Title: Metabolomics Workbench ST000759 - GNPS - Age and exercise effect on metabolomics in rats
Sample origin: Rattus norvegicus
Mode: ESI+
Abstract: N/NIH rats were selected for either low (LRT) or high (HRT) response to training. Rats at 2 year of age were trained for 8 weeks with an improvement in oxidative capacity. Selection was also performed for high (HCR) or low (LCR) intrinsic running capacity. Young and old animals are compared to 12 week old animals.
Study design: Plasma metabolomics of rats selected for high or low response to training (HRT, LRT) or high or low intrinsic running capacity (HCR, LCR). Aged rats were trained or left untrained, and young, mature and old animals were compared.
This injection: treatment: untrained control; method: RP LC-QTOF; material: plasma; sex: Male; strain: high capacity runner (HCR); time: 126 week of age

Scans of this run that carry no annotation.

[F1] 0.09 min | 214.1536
[197.120,100]
[113.030,43]
[127.081,39]
[155.074,37]
[85.036,16]
[171.079,14]
[199.071,11]
[127.032,11]
[172.139,9]
[88.108,7]
[172.102,6]
[172.979,6]
[84.077,6]
[197.147,5]
[161.125,5]
[154.117,5]
[179.078,5]
[131.077,5]

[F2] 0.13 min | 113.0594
[85.073,100]
[71.011,89]
[69.045,58]
[95.048,46]
[53.005,28]
[70.062,10]
[72.041,5]
[71.059,5]

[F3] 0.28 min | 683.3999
[679.359,100]
[679.111,92]
[133.080,80]
[674.850,77]
[679.771,65]
[675.103,59]
[177.103,48]
[89.057,45]
[679.975,39]
[670.849,36]
[676.368,33]
[672.961,28]
[680.173,26]
[670.596,24]
[669.553,20]
[371.213,20]
[676.564,19]
[459.256,17]

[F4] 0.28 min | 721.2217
[716.910,100]
[718.016,96]
[133.086,87]
[721.221,86]
[717.161,76]
[712.656,63]
[717.816,61]
[177.112,56]
[714.611,51]
[89.061,44]
[712.904,41]
[708.398,41]
[708.648,35]
[714.413,35]
[711.208,32]
[711.010,24]
[415.252,23]
[371.225,22]

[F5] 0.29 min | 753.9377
[748.111,100]
[753.939,88]
[133.086,85]
[748.444,65]
[749.931,61]
[177.111,56]
[749.679,55]
[371.227,50]
[327.200,47]
[415.254,45]
[283.176,41]
[745.422,40]
[745.673,39]
[89.061,38]
[742.430,35]
[459.276,32]
[741.416,29]
[239.149,23]

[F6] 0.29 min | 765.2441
[760.937,100]
[761.189,81]
[756.677,78]
[133.086,72]
[756.928,57]
[752.428,45]
[177.111,43]
[765.248,42]
[89.060,33]
[762.039,30]
[752.675,25]
[415.256,23]
[758.638,21]
[761.848,21]
[760.687,20]
[371.224,19]
[738.947,19]
[283.173,17]

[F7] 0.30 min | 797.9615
[792.140,100]
[792.476,86]
[133.086,71]
[177.112,47]
[371.228,47]
[415.253,45]
[327.200,42]
[459.281,34]
[283.174,32]
[786.464,31]
[520.332,28]
[476.306,27]
[432.281,27]
[503.307,26]
[388.255,26]
[89.061,25]
[797.965,24]
[793.957,19]

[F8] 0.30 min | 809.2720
[782.973,100]
[782.474,42]
[774.460,27]
[805.211,16]
[133.086,16]
[804.962,15]
[773.958,13]
[800.956,12]
[800.707,9]
[177.113,8]
[796.447,6]
[89.061,6]
[371.226,6]
[415.253,5]
[765.939,5]
[791.796,4]
[327.202,4]
[503.310,4]

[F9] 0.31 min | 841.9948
[836.169,100]
[836.503,82]
[133.086,69]
[415.253,51]
[371.228,49]
[177.112,46]
[842.000,45]
[459.280,44]
[327.201,42]
[476.306,36]
[388.254,32]
[520.332,31]
[432.280,31]
[283.175,31]
[503.306,30]
[830.489,26]
[89.061,25]
[564.356,24]

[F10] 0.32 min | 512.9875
[507.290,100]
[495.939,57]
[133.081,56]
[89.057,38]
[177.104,31]
[415.236,20]
[459.261,18]
[371.211,17]
[327.186,16]
[283.164,15]
[501.948,15]
[503.282,15]
[239.139,13]
[195.114,10]
[221.129,8]
[87.041,8]
[496.276,8]
[331.162,8]

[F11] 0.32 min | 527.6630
[527.660,100]
[521.985,92]
[516.310,83]
[133.086,52]
[89.061,34]
[177.112,28]
[415.253,18]
[459.280,17]
[371.227,16]
[283.175,15]
[327.201,15]
[522.318,15]
[503.305,13]
[239.150,11]
[221.138,9]
[195.123,8]
[87.045,7]
[520.331,7]

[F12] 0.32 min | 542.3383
[542.336,100]
[536.660,93]
[530.985,79]
[133.086,62]
[536.994,49]
[525.310,41]
[89.061,38]
[531.319,36]
[177.112,32]
[415.253,21]
[459.282,19]
[371.228,18]
[327.201,17]
[283.175,16]
[525.643,15]
[503.307,15]
[239.149,13]
[221.138,10]

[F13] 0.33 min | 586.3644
[586.361,100]
[580.686,71]
[575.010,47]
[133.086,39]
[581.021,28]
[89.061,24]
[177.112,21]
[575.345,19]
[569.332,17]
[459.280,13]
[415.252,12]
[503.305,11]
[327.201,11]
[371.227,11]
[283.174,10]
[547.331,8]
[239.149,7]
[221.139,6]

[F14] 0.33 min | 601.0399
[601.037,100]
[595.361,66]
[589.686,36]
[133.086,27]
[89.061,18]
[177.112,17]
[595.696,16]
[584.008,10]
[590.022,8]
[503.310,8]
[415.254,8]
[459.280,7]
[371.230,7]
[327.200,7]
[547.331,6]
[283.174,6]
[221.138,5]
[520.333,4]

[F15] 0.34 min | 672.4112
[672.407,100]
[663.895,67]
[655.381,28]
[133.086,11]
[177.112,7]
[89.061,6]
[327.201,3]
[283.175,3]
[375.201,3]
[239.148,3]
[331.174,3]
[287.150,3]
[371.227,3]
[419.228,3]
[415.254,3]
[459.277,2]
[221.138,2]
[243.123,2]

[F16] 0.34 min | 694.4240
[694.418,100]
[685.908,46]
[677.392,19]
[133.086,8]
[89.060,4]
[177.112,4]
[283.175,2]
[327.202,2]
[239.149,2]
[375.199,2]
[459.280,2]
[415.257,2]
[287.150,2]
[419.227,2]
[371.230,2]
[331.175,1]
[463.253,1]
[221.138,1]

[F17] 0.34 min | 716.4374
[707.920,100]
[699.406,30]
[133.086,14]
[177.112,8]
[89.060,7]
[283.175,5]
[327.198,4]
[371.225,4]
[714.067,4]
[331.175,4]
[536.568,4]
[239.148,3]
[415.253,3]
[287.147,3]
[375.196,3]

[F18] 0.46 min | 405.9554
[405.957,100]
[389.188,71]
[346.020,69]
[388.184,23]
[105.070,15]
[106.074,9]
[121.066,9]
[284.017,8]
[302.026,8]
[361.958,6]
[269.131,6]
[267.123,5]
[371.176,5]
[122.068,5]
[268.129,5]
[141.102,4]
[258.029,3]
[93.072,3]

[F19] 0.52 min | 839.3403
[453.166,100]
[425.136,41]
[839.339,12]

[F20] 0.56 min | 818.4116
[415.211,100]
[432.238,50]
[818.411,29]
[387.180,26]
[404.207,16]
[119.085,11]
[281.138,6]
[135.080,3]
[267.123,2]
[397.201,2]
[105.069,1]
[295.116,1]

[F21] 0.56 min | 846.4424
[415.210,100]
[432.237,48]
[846.441,18]
[119.085,15]
[281.138,13]
[135.080,6]
[397.201,5]
[295.117,4]
[413.891,1]
[147.064,1]

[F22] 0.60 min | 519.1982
[437.193,100]
[519.195,18]
[459.172,3]

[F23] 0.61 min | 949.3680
[453.166,100]
[949.374,32]
[535.168,28]
[889.349,9]
[867.366,7]
[475.148,3]
[437.194,3]

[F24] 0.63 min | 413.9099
[100.114,100]
[396.937,93]
[354.024,59]
[88.110,59]
[89.061,55]
[119.088,43]
[98.986,39]
[263.132,38]
[133.066,32]
[353.023,29]
[135.079,27]

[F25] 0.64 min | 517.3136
[102.128,100]
[103.132,28]
[100.113,3]
[60.084,3]
[418.223,3]
[119.085,2]
[103.087,2]
[102.093,2]
[416.213,2]
[457.252,2]
[353.080,2]
[101.113,2]

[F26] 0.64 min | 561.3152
[561.320,100]
[147.112,50]
[130.086,20]
[147.078,10]
[485.159,9]
[471.140,6]
[486.177,5]
[469.164,5]
[443.143,4]
[84.082,4]
[429.130,4]
[486.151,3]
[443.168,3]
[487.179,3]
[130.050,3]
[337.114,2]
[544.392,2]
[543.328,2]

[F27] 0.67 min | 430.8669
[297.133,100]
[133.064,92]
[279.119,39]
[415.208,39]
[119.085,30]
[414.197,28]
[208.950,27]
[320.919,27]
[413.198,27]
[98.982,24]
[151.074,21]
[135.080,20]
[318.919,17]
[415.225,13]
[210.946,12]
[263.127,10]
[367.303,9]
[280.127,8]

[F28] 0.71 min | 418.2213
[418.219,100]
[119.086,47]
[120.088,44]
[121.093,13]
[135.080,7]
[133.066,5]
[136.082,5]
[249.111,5]
[267.123,4]
[284.143,4]
[400.215,3]
[122.094,2]
[401.190,2]
[282.139,2]
[117.072,2]
[137.086,2]
[237.163,2]
[298.132,2]

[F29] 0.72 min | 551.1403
[453.168,100]
[551.138,20]
[491.124,12]
[451.729,2]
[136.940,1]
[438.199,1]

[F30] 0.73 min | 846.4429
[415.211,100]
[432.238,32]
[846.441,13]
[119.086,12]
[281.139,9]
[135.080,4]
[397.201,3]
[295.118,2]

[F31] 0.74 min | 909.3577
[495.161,100]
[437.193,38]
[909.354,31]
[873.371,7]
[453.166,7]
[523.267,2]
[494.223,1]
[416.219,1]
[478.181,1]

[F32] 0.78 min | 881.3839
[467.184,100]
[881.387,17]
[453.168,14]

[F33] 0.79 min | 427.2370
[427.235,100]
[59.063,20]
[410.318,5]
[323.024,4]
[410.330,4]
[344.977,2]
[262.980,1]
[367.040,1]
[356.264,1]
[344.992,1]
[119.087,1]
[89.061,1]
[88.112,1]
[307.201,1]
[208.957,1]

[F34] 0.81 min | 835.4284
[421.215,100]
[437.193,77]
[420.185,6]
[421.165,6]
[419.183,3]
[287.146,3]
[453.166,3]
[467.183,2]

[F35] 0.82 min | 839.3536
[425.144,100]
[453.167,95]
[839.357,44]
[455.168,32]
[454.169,22]
[424.160,14]
[423.159,11]
[437.191,4]
[435.162,2]
[439.193,2]
[416.211,2]
[779.370,2]
[415.215,1]
[408.150,1]
[497.206,1]
[407.153,1]
[425.215,1]
[425.229,1]

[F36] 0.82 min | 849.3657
[435.158,100]
[849.370,16]
[437.192,14]
[416.215,11]
[417.219,11]
[453.168,10]
[415.211,6]
[418.221,5]
[433.242,3]
[434.240,3]
[435.244,2]
[119.085,2]
[432.232,2]
[120.088,1]

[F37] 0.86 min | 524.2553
[451.166,100]
[524.259,26]
[395.100,20]
[331.131,12]
[433.152,8]
[507.231,8]
[387.193,7]
[377.091,7]
[339.038,2]
[175.018,1]
[165.032,1]
[275.069,1]

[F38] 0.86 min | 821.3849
[437.193,100]
[407.182,76]
[453.166,68]
[821.383,49]
[407.140,14]
[479.233,6]
[423.151,2]
[435.164,1]
[407.294,1]
[435.803,1]
[423.171,1]
[437.112,1]

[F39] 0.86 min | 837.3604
[453.168,100]
[423.159,66]
[837.363,24]
[495.214,21]
[439.201,5]
[422.203,5]
[423.218,4]
[437.195,4]
[438.192,3]
[454.175,1]

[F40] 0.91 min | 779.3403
[437.192,100]
[365.135,72]
[779.336,31]
[381.110,5]
[436.157,4]
[435.155,2]

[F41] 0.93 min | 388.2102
[388.211,100]
[371.196,77]
[315.135,49]
[175.015,14]
[163.074,9]
[259.075,8]
[157.102,7]
[221.154,7]
[343.156,7]
[371.314,6]
[185.131,6]
[129.054,5]
[241.180,3]
[159.120,3]
[353.270,3]
[119.087,2]
[145.103,2]
[173.137,2]

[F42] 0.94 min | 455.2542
[455.251,100]
[59.063,20]
[373.161,1]
[88.112,1]
[240.152,1]
[395.195,1]

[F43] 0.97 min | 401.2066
[401.207,100]
[59.063,67]
[88.113,29]
[133.065,15]
[234.117,13]
[384.201,11]
[89.116,9]
[233.118,9]
[296.961,9]
[134.069,8]
[187.112,8]
[338.184,8]
[119.086,8]
[188.115,7]
[341.104,7]
[341.089,5]
[344.142,4]
[343.211,4]

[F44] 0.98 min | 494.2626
[184.073,100]
[88.113,9]
[476.314,7]
[492.754,6]
[477.283,5]
[86.098,4]
[311.257,3]
[441.337,3]
[124.999,3]
[104.109,3]
[476.333,2]
[477.182,2]
[145.095,2]
[335.135,1]
[459.338,1]

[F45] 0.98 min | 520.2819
[503.233,100]
[520.281,62]
[88.113,22]
[184.073,12]
[217.101,9]
[447.179,6]
[502.319,6]
[185.079,3]
[503.295,3]
[438.194,3]
[447.205,2]
[119.088,2]
[443.226,2]
[186.075,2]
[105.111,2]
[407.191,2]
[502.289,2]
[447.148,1]

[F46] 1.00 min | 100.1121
[55.057,100]
[100.115,78]
[83.087,67]
[53.043,4]
[58.068,3]
[55.078,2]
[67.057,2]
[82.069,2]

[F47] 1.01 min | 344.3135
[327.078,100]
[327.010,39]
[344.315,20]
[98.985,15]
[174.993,13]
[164.079,12]
[163.077,11]
[250.997,10]
[215.025,6]
[152.064,4]
[88.115,4]
[105.033,4]
[233.037,3]
[153.069,3]
[327.200,3]
[77.041,3]
[225.017,3]
[309.244,2]

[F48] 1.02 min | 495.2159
[495.215,100]
[184.072,20]
[435.159,6]
[185.076,6]
[477.311,5]
[437.181,3]
[415.286,2]
[104.107,2]
[477.331,1]
[124.999,1]
[493.662,1]
[372.993,1]
[424.349,1]

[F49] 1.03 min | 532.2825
[515.355,100]
[532.277,93]
[403.232,29]
[233.189,14]
[277.219,13]
[473.204,13]
[133.087,7]
[177.110,6]
[209.116,5]
[100.113,5]
[165.087,5]
[321.240,5]
[89.061,4]
[88.115,4]
[259.199,3]
[121.064,3]
[104.106,3]
[119.089,2]

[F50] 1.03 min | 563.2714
[563.270,100]
[483.405,11]
[59.064,8]
[503.231,6]
[502.991,5]
[504.234,4]
[466.404,2]
[211.104,2]
[519.129,1]
[466.385,1]
[89.117,1]

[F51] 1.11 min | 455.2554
[455.254,100]
[59.063,65]
[453.741,3]
[256.237,2]
[438.351,1]
[395.287,1]
[177.123,1]
[88.111,1]
[395.209,1]
[395.167,1]
[264.964,1]
[423.245,1]
[100.112,1]

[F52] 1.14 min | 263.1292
[143.055,100]
[203.111,65]
[263.129,64]
[101.009,54]
[82.998,39]
[203.076,31]
[143.019,28]
[133.065,15]
[119.084,9]
[104.994,8]
[245.223,8]
[161.067,5]
[179.055,5]
[129.057,3]
[69.034,3]
[217.118,3]
[135.078,3]
[203.027,3]

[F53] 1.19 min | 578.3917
[520.340,100]
[184.074,17]
[578.391,15]
[502.330,6]
[104.107,2]
[566.321,1]

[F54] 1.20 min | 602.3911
[544.340,100]
[602.393,15]
[184.073,14]
[526.329,6]
[104.108,2]

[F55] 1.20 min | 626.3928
[568.339,100]
[626.388,12]
[184.074,10]
[550.330,6]
[104.108,2]
[566.304,2]

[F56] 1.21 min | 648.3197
[648.321,100]
[566.321,89]
[507.248,39]
[485.202,30]
[588.305,20]
[590.320,8]
[520.336,5]
[104.108,5]
[529.210,4]
[546.353,3]
[531.219,3]
[203.002,2]
[538.207,2]
[88.117,2]
[383.248,2]
[542.312,2]
[531.271,2]
[617.268,2]

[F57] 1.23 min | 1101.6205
[1101.625,100]
[582.293,13]
[558.294,12]
[523.220,2]
[499.222,2]

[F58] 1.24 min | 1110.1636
[1110.147,100]
[566.320,65]
[590.319,35]
[542.319,30]
[1085.642,23]
[507.245,22]
[567.322,17]
[1086.659,14]
[591.324,14]
[531.241,13]
[483.240,10]
[543.320,8]
[1086.629,7]
[1085.688,4]
[104.109,4]
[606.288,3]
[1062.630,3]
[647.437,3]

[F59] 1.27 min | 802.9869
[542.321,100]
[802.990,95]
[520.338,56]
[566.323,37]
[544.337,30]
[483.249,21]
[543.321,14]
[184.074,13]
[502.323,8]
[104.107,4]
[526.316,4]
[507.261,4]
[507.236,3]
[545.351,3]
[146.981,2]
[501.164,2]
[558.297,2]
[337.276,2]

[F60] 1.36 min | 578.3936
[520.339,100]
[578.392,14]
[184.074,11]
[502.329,7]
[104.108,2]
[451.166,1]
[561.276,1]
